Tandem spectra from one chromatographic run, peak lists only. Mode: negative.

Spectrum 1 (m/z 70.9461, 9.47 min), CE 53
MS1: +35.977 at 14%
51.6471 100
55.2653 97
66.4444 81
60.4262 78

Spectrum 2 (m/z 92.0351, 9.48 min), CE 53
92.0352 100
59.0249 13

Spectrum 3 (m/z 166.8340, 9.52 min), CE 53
166.8343 100
145.0261 10
59.5287 10
163.4675 9
136.5809 9
60.7731 8
54.8728 7

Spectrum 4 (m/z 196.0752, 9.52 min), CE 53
160.8433 100
146.0837 9
59.0137 7

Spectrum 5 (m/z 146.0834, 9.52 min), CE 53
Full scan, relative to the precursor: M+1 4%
59.0137 100
146.0834 19
122.2693 2

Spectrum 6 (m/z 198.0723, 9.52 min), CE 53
162.8403 100
160.8432 34
146.0832 7
59.0137 3

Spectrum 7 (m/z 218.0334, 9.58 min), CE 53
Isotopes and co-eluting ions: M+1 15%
91.9741 100
161.6317 71
96.2061 67
114.9725 66
58.7820 61
145.3853 55
74.2836 54
63.7615 52
57.2161 52
57.6371 51
58.0607 50

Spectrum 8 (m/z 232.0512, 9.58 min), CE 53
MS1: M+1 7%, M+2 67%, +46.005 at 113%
91.9740 100
75.3902 93
196.0739 89
106.5396 86
108.6703 85
81.6627 84

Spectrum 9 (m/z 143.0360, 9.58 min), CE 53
71.0140 100
143.0363 61
85.0303 53
70.0089 46
89.9365 37

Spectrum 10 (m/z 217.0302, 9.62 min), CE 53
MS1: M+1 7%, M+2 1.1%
217.0304 100
91.9746 38
97.8720 28
91.0327 26

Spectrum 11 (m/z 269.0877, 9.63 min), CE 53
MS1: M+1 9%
89.0252 100
150.8607 63
51.9407 53
56.9350 51

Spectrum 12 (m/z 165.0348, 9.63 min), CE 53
79.9576 100
165.0348 99
106.9819 17
80.9655 12
124.0084 6
91.9745 3

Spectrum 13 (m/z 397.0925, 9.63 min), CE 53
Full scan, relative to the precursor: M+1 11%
217.0301 100
221.7579 5
177.7929 5
139.8212 4

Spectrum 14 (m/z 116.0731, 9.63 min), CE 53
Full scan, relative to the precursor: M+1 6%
116.0731 100
71.5498 5
72.3452 5
105.8535 5
65.4921 5
53.3256 4
68.6843 4
53.4386 4

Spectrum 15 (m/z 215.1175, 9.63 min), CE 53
59.0137 100
90.0680 91
59.0088 88
66.9278 84

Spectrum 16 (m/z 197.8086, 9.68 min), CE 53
162.8403 100
197.8087 49
160.8432 37
91.9739 2

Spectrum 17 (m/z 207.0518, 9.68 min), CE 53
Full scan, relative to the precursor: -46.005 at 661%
63.7866 100
57.4256 99
56.4879 90
53.8315 87

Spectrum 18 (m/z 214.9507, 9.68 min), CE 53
59.0138 100
180.1109 89
135.8676 76
93.9887 70

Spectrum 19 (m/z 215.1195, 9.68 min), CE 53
91.9744 100
59.0137 62
97.0201 50
94.0528 49

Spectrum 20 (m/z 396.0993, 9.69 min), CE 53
215.0336 100
91.9743 52
216.0364 44
335.0543 33
312.8340 30
167.7978 29

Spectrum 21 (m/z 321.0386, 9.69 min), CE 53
215.0339 100
121.0309 96
119.0516 59
91.9746 48
93.0357 40
174.1878 24
110.1068 23
70.9554 19

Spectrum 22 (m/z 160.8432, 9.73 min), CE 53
160.8434 100
71.0139 3
59.0136 2
73.0297 2
85.0299 1
114.0612 1
93.9576 1
57.0342 1
56.0368 1

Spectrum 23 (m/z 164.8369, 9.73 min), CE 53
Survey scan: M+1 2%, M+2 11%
164.8372 100
79.9578 10
106.9821 1
80.9656 1

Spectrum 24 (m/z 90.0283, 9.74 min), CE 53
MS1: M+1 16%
90.0286 100
59.0135 4
51.0711 3
60.0171 3

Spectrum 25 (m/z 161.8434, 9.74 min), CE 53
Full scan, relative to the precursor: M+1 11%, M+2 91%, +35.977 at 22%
161.8440 100
143.1382 41
57.4789 32
80.8582 31
74.7319 29
83.1485 28
57.7031 27
59.0844 27
51.8315 25

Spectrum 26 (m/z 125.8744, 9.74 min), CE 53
122.5141 100
80.0602 84
74.2357 78

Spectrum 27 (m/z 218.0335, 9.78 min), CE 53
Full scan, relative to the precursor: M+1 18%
92.6906 100
110.1187 93
94.6912 80
119.6283 80
80.7852 76
80.5517 75
67.4697 74
110.3286 71
56.9544 68
63.7755 67
87.3900 64
51.2481 58

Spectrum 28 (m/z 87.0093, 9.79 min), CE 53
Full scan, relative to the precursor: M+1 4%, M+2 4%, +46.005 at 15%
87.0094 100
59.0139 9
71.0281 9
73.7527 9
66.8525 7
59.4061 7

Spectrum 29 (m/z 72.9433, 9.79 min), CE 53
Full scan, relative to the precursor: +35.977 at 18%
50.3302 100
55.6630 100
53.5175 96
57.7681 94
56.4658 89
51.8653 88
51.1071 85

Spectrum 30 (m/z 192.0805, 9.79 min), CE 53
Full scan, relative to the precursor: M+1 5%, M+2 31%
139.9180 100
139.9064 94
128.0993 85
86.9715 81

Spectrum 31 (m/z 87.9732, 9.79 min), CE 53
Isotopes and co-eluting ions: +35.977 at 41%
51.5435 100
65.5934 98
63.3645 95
60.8421 95
80.6526 90

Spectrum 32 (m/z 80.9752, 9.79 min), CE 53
71.4122 100
61.0849 93
76.7546 89
72.1668 88
50.2241 86
70.3370 84
55.1115 78
59.8442 75
59.5426 75
54.1598 74
59.7809 71

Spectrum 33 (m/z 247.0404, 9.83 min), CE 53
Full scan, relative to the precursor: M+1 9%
108.0228 100
70.9462 75
59.0136 62
80.9656 47
76.8938 28

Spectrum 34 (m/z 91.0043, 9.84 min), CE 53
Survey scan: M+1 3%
88.0358 100
61.9019 91
58.9677 79

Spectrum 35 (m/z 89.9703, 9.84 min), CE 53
67.0341 100
72.0174 99
66.0844 85

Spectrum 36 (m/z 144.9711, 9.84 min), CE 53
72.9433 100
91.9744 73
74.9403 60
125.6647 40
100.7192 34

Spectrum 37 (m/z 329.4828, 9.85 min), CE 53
70.9462 100
140.9775 83
72.9434 57
257.0577 55

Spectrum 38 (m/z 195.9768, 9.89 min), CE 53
160.8433 100
70.9461 26
72.9433 22
87.9732 6
89.9702 5
112.0625 3

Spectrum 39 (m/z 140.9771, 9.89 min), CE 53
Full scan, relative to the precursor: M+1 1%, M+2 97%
70.9460 100
70.3611 11
127.2309 11
72.3434 11
97.8491 11
66.2719 10
51.9519 10
54.6052 10
52.1525 10
55.1194 9
58.5517 9
51.0047 9
55.3497 9

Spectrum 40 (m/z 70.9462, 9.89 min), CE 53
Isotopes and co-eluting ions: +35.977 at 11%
70.9462 100
59.4574 44

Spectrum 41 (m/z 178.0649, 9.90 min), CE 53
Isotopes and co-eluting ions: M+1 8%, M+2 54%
96.9243 100
141.0752 98
59.9405 96
59.0410 90
52.9992 85

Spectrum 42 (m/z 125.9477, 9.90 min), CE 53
91.9753 100
67.3272 46
80.9334 43
104.7801 40
60.2990 39
86.7231 38
57.4432 38
55.6628 37
53.8332 35
93.1075 34

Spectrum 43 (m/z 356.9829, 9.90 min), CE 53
70.9459 100
128.1693 78
72.9433 76
91.9736 76
307.0524 74
278.1406 71
104.0027 69
129.0923 59
79.0419 54

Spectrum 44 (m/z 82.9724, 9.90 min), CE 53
71.7669 100
54.6079 97
66.9594 97
80.5654 88
75.2982 86
77.2051 84
53.3615 81
50.9640 79
65.8368 79

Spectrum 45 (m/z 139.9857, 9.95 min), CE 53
95.9354 100
139.9859 48
117.2997 3
79.0453 3
107.1680 3
93.1882 2
58.2984 2
52.7684 2
53.1175 2
51.3360 2

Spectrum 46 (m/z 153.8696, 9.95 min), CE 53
153.8698 100
130.1091 62
71.9520 57
116.1041 56
101.9837 55
139.9953 52

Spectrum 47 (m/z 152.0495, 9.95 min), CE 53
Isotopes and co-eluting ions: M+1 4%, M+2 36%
91.9770 100
131.3102 84
75.6913 79
56.2296 74
63.4227 74
69.8440 74

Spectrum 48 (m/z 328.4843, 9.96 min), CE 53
91.9725 100
148.9780 84
95.9782 82
69.0539 73

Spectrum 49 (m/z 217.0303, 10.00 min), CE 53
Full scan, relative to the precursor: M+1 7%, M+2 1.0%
217.0309 100
115.6184 29
59.0138 28
65.0244 22

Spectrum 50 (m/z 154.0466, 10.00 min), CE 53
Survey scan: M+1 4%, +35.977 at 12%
88.5054 100
108.0794 94
63.2176 93
80.1201 88
107.0903 88
58.4634 75
51.6861 69

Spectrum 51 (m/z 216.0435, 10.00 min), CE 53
128.3224 100
54.1146 95
86.3595 91
50.4322 91
79.6968 88
90.3686 84
60.0178 81
53.0176 72

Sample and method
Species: Rattus norvegicus
Instrument: Thermo Q Exactive Orbitrap
Study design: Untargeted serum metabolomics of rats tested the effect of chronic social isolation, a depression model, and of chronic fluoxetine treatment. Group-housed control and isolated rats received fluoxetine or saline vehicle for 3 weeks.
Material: serum
Dose: 15 mg/kg/day
Treatment: fluoxetine
Health: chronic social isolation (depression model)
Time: 3 weeks treatment
Study: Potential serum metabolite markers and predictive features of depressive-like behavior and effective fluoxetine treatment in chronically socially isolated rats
